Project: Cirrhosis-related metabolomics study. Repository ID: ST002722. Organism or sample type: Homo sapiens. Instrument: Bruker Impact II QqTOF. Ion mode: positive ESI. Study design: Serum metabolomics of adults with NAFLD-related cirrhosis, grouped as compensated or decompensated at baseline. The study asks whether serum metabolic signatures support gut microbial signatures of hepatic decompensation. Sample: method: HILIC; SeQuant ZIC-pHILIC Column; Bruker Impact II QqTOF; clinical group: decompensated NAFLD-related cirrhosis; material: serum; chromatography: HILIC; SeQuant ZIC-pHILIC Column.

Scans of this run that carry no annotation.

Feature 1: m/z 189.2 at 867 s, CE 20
M/Z, rel. int.
84.1, 100
130.1, 39
189.2, 26

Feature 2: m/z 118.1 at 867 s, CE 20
M/Z, rel. int.
118.1, 100

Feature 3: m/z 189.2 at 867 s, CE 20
M/Z, rel. int.
84.1, 100
130.1, 33
189.2, 19

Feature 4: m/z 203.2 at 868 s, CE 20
M/Z, rel. int.
70.1, 100
71.1, 50
72.1, 6
88.1, 26
115.1, 12
116.1, 53
133.1, 12
158.1, 16
172.1, 14
203.2, 44

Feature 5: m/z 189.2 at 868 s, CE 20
M/Z, rel. int.
84.1, 100
130.1, 34
189.2, 20

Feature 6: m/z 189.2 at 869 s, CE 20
M/Z, rel. int.
84.1, 100
130.1, 49
189.2, 30

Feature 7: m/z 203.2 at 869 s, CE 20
M/Z, rel. int.
70.1, 100
71.1, 43
88.1, 25
115.1, 8
116.1, 51
133.1, 11
158.1, 20
172.1, 10
203.2, 39

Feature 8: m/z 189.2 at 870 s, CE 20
M/Z, rel. int.
84.1, 100
130.1, 33
189.2, 28

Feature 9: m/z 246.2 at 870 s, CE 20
M/Z, rel. int.
88.1, 33
246.2, 100

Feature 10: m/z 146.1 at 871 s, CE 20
M/Z, rel. int.
84.0, 100

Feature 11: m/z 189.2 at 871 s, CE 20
M/Z, rel. int.
84.1, 100
130.1, 36
189.2, 24

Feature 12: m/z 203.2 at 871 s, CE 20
M/Z, rel. int.
70.1, 100
71.1, 38
88.1, 23
116.1, 40
133.1, 8
158.1, 15
172.1, 9
203.2, 49

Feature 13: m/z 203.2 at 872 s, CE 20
M/Z, rel. int.
70.1, 100
71.1, 40
88.1, 29
115.1, 9
116.1, 55
133.1, 8
158.1, 17
172.1, 8
203.2, 48

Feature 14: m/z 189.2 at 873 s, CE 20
M/Z, rel. int.
84.1, 100
130.1, 38
144.1, 8
189.2, 21

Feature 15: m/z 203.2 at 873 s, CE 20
M/Z, rel. int.
70.1, 100
71.1, 45
88.1, 32
116.1, 61
133.1, 8
158.1, 16
172.1, 13
203.2, 42

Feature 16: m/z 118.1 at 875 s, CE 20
M/Z, rel. int.
118.1, 100

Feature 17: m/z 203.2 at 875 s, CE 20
M/Z, rel. int.
70.1, 100
71.1, 42
88.1, 29
116.1, 64
133.1, 10
158.1, 13
172.1, 15
203.2, 50

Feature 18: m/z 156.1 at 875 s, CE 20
M/Z, rel. int.
82.1, 11
83.1, 23
93.0, 19
95.1, 12
99.0, 8
110.1, 100
111.1, 8
156.1, 13

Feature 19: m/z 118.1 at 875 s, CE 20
M/Z, rel. int.
118.1, 100

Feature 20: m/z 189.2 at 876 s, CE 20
M/Z, rel. int.
84.1, 100
130.1, 36
189.2, 17

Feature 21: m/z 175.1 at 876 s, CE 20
M/Z, rel. int.
84.1, 100

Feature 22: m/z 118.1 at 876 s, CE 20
M/Z, rel. int.
118.1, 100

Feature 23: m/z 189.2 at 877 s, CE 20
M/Z, rel. int.
84.1, 100
130.1, 42
189.2, 24

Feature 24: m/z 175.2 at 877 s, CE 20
M/Z, rel. int.
84.1, 100

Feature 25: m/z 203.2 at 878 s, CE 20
M/Z, rel. int.
70.1, 100
71.1, 66
88.1, 28
116.1, 62
158.1, 25
203.2, 77

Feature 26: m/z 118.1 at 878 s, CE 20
M/Z, rel. int.
72.1, 21
118.1, 100

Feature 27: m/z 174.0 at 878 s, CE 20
M/Z, rel. int.
84.1, 100

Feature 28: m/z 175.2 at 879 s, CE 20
M/Z, rel. int.
84.1, 100

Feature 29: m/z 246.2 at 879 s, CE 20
M/Z, rel. int.
246.2, 100

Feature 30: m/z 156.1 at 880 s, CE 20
M/Z, rel. int.
83.1, 22
93.0, 14
95.1, 11
99.0, 12
110.1, 100
156.1, 10

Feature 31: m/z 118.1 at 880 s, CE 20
M/Z, rel. int.
118.1, 100

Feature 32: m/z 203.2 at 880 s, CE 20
M/Z, rel. int.
70.1, 100
71.1, 28
88.1, 30
116.1, 46
133.1, 15
203.2, 54

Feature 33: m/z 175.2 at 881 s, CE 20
M/Z, rel. int.
84.1, 100
130.1, 38

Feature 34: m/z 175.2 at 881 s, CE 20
M/Z, rel. int.
84.1, 100
130.1, 37

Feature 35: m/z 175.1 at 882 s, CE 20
M/Z, rel. int.
84.1, 100
130.1, 40
175.2, 27

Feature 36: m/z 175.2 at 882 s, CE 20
M/Z, rel. int.
84.1, 100
130.1, 31
175.2, 23

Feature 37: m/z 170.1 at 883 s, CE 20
M/Z, rel. int.
96.1, 100

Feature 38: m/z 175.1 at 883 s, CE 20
M/Z, rel. int.
84.1, 100
130.1, 32
175.1, 29

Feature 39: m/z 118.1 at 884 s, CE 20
M/Z, rel. int.
118.1, 100

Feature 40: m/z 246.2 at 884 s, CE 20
M/Z, rel. int.
81.1, 24
88.1, 27
246.2, 100

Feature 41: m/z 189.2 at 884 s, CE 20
M/Z, rel. int.
84.1, 100
130.1, 45
189.2, 18

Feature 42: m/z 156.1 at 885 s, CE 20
M/Z, rel. int.
82.1, 8
83.1, 23
93.0, 17
99.0, 9
110.1, 100
156.1, 8

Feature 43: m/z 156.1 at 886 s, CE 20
M/Z, rel. int.
82.1, 12
83.1, 26
93.0, 13
95.1, 18
99.0, 11
110.1, 100
156.1, 20

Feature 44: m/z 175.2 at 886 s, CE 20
M/Z, rel. int.
84.1, 100
130.1, 27
175.2, 32

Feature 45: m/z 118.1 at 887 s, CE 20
M/Z, rel. int.
118.1, 100

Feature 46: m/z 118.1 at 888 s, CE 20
M/Z, rel. int.
118.1, 100

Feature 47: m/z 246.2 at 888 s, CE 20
M/Z, rel. int.
88.1, 25
246.2, 100

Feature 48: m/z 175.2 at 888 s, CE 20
M/Z, rel. int.
84.1, 100
130.1, 38

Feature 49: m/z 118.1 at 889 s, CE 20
M/Z, rel. int.
118.1, 100

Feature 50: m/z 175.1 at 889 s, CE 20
M/Z, rel. int.
84.1, 100
130.1, 31

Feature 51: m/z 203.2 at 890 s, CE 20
M/Z, rel. int.
70.1, 100
71.1, 68
116.1, 65
203.2, 61

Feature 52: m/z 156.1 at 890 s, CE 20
M/Z, rel. int.
82.1, 16
83.1, 15
93.0, 18
99.0, 14
110.1, 100
156.1, 13

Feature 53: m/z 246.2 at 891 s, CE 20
M/Z, rel. int.
70.1, 24
88.1, 26
246.2, 100

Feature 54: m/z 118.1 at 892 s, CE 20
M/Z, rel. int.
118.1, 100

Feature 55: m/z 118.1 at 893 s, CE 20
M/Z, rel. int.
118.1, 100

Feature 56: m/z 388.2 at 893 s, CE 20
M/Z, rel. int.
388.2, 100

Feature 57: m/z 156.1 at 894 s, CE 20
M/Z, rel. int.
82.1, 11
83.1, 19
99.0, 12
110.1, 100
111.1, 9
156.1, 10

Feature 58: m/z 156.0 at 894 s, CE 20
M/Z, rel. int.
82.1, 14
83.1, 29
93.0, 14
110.1, 100
111.1, 14

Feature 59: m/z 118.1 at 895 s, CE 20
M/Z, rel. int.
72.1, 28
118.1, 100

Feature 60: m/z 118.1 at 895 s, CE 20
M/Z, rel. int.
118.1, 100

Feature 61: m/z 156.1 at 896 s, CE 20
M/Z, rel. int.
83.1, 22
93.0, 16
99.0, 12
110.1, 100
156.1, 13

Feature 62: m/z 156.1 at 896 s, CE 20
M/Z, rel. int.
83.1, 19
93.0, 13
99.0, 14
110.1, 100
156.1, 12

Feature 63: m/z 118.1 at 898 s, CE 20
M/Z, rel. int.
118.1, 100
